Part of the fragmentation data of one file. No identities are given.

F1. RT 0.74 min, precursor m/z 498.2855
m/z (Th) = 498.2872
Rel. Int. = 999

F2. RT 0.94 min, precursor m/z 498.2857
m/z (Th) = 195.0030; 498.2914
Rel. Int. = 8; 999

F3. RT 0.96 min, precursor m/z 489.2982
m/z (Th) = 304.2891; 489.2989
Rel. Int. = 16; 999

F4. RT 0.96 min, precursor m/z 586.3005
m/z (Th) = 586.3041
Rel. Int. = 999

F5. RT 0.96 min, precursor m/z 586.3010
m/z (Th) = 586.3079
Rel. Int. = 999

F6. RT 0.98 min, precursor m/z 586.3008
m/z (Th) = 586.3065
Rel. Int. = 999

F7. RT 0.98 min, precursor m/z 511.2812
m/z (Th) = 207.9993; 287.0690; 406.2408; 424.2525; 493.2744; 511.2826
Rel. Int. = 17; 6; 11; 47; 7; 999

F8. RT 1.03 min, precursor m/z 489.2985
m/z (Th) = 106.0501; 186.0167; 265.0856; 304.2916; 312.2552; 384.2559; 471.2921; 487.6833; 487.6966; 489.2982
Rel. Int. = 10; 7; 9; 78; 5; 26; 173; 11; 9; 999

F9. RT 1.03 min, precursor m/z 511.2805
m/z (Th) = 207.9991; 424.2506; 509.5918; 511.2831
Rel. Int. = 7; 27; 6; 999

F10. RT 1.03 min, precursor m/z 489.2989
m/z (Th) = 160.0434; 186.0171; 247.0771; 265.0855; 302.2772; 304.2936; 312.2542; 384.2592; 384.2712; 471.2924; 487.6876; 487.7311; 489.2974
Rel. Int. = 7; 15; 6; 15; 6; 116; 9; 44; 13; 175; 9; 6; 999

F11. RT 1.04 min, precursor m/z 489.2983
m/z (Th) = 304.2891; 384.2565; 471.2898; 489.3052
Rel. Int. = 35; 14; 54; 999

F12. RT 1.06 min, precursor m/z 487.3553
m/z (Th) = 184.0737; 263.1438; 469.3461; 485.7572; 487.3588
Rel. Int. = 17; 5; 9; 7; 999

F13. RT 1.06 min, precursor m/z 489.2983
m/z (Th) = 265.0851; 265.0874; 304.2899; 384.2571; 471.2908; 487.7008; 489.3044
Rel. Int. = 7; 6; 64; 16; 69; 7; 999

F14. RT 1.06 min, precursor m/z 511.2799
m/z (Th) = 207.9991; 406.2410; 424.2488
Rel. Int. = 364; 215; 999

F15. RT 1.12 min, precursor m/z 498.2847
m/z (Th) = 195.0039; 496.6664; 498.2890
Rel. Int. = 6; 6; 999

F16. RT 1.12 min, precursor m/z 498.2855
m/z (Th) = 195.0039; 274.0724; 498.2866
Rel. Int. = 11; 9; 999

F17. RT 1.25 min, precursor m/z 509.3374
m/z (Th) = 450.2631; 468.2078; 509.3409
Rel. Int. = 8; 7; 999

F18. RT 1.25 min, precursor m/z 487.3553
m/z (Th) = 487.3637
Rel. Int. = 999

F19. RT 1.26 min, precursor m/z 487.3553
m/z (Th) = 469.3509; 485.7430; 485.7579; 485.7774
Rel. Int. = 793; 590; 999; 629

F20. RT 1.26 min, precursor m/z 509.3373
m/z (Th) = 206.0560; 206.0600; 450.2666; 507.6571; 507.6798; 507.6920; 509.3339
Rel. Int. = 10; 6; 15; 9; 9; 9; 999

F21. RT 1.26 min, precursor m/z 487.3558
m/z (Th) = 469.3534; 485.7556; 485.7826
Rel. Int. = 999; 747; 976

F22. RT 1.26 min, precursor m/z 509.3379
m/z (Th) = 509.3227; 509.3462
Rel. Int. = 24; 999

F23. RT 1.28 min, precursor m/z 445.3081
m/z (Th) = 304.2898; 445.3094
Rel. Int. = 19; 999

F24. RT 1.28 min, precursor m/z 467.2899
m/z (Th) = 467.2969
Rel. Int. = 999

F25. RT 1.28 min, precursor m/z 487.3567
m/z (Th) = 487.3634
Rel. Int. = 999

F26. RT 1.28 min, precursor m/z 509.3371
m/z (Th) = 509.3485
Rel. Int. = 999

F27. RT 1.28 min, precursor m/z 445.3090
m/z (Th) = 304.2902; 427.3000
Rel. Int. = 274; 999

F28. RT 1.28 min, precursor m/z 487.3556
m/z (Th) = 487.3598
Rel. Int. = 999

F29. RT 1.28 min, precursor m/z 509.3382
m/z (Th) = 206.0587; 450.2692; 507.6699; 507.6900; 507.7069; 509.3398
Rel. Int. = 9; 15; 8; 6; 6; 999

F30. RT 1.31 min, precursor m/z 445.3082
m/z (Th) = 304.2898; 427.2993
Rel. Int. = 197; 999

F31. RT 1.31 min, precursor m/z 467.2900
m/z (Th) = 406.2385; 424.2502; 465.7491; 465.7608; 465.7845; 467.2916
Rel. Int. = 9; 21; 5; 6; 6; 999

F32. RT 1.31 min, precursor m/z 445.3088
m/z (Th) = 304.2907; 427.3002
Rel. Int. = 315; 999

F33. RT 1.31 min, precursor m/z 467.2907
m/z (Th) = 164.0083; 243.0781; 406.2411; 424.2496; 449.2807; 465.7604; 467.2928
Rel. Int. = 6; 8; 13; 43; 5; 8; 999

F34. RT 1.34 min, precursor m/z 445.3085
m/z (Th) = 304.2911; 427.3011; 445.3108
Rel. Int. = 40; 100; 999

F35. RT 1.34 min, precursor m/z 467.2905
m/z (Th) = 424.2492; 467.2967
Rel. Int. = 14; 999

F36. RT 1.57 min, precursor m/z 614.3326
m/z (Th) = 614.3383
Rel. Int. = 999

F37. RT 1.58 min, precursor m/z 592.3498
m/z (Th) = 332.3207; 556.3298; 574.3423; 575.3447; 592.3526
Rel. Int. = 143; 25; 999; 515; 243

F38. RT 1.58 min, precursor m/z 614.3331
m/z (Th) = 612.3318; 614.3307
Rel. Int. = 7; 999

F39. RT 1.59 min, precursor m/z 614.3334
m/z (Th) = 283.0192; 362.0877; 434.2704; 612.2923; 612.3297; 614.3286
Rel. Int. = 15; 8; 7; 5; 10; 999

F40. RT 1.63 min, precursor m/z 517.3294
m/z (Th) = 106.0501; 186.0172; 265.0844; 332.3235; 340.2842; 412.2898; 412.3021; 499.3241; 499.3364; 515.6085; 515.6266; 515.6625; 517.3255
Rel. Int. = 6; 6; 9; 77; 5; 30; 10; 173; 48; 5; 8; 8; 999
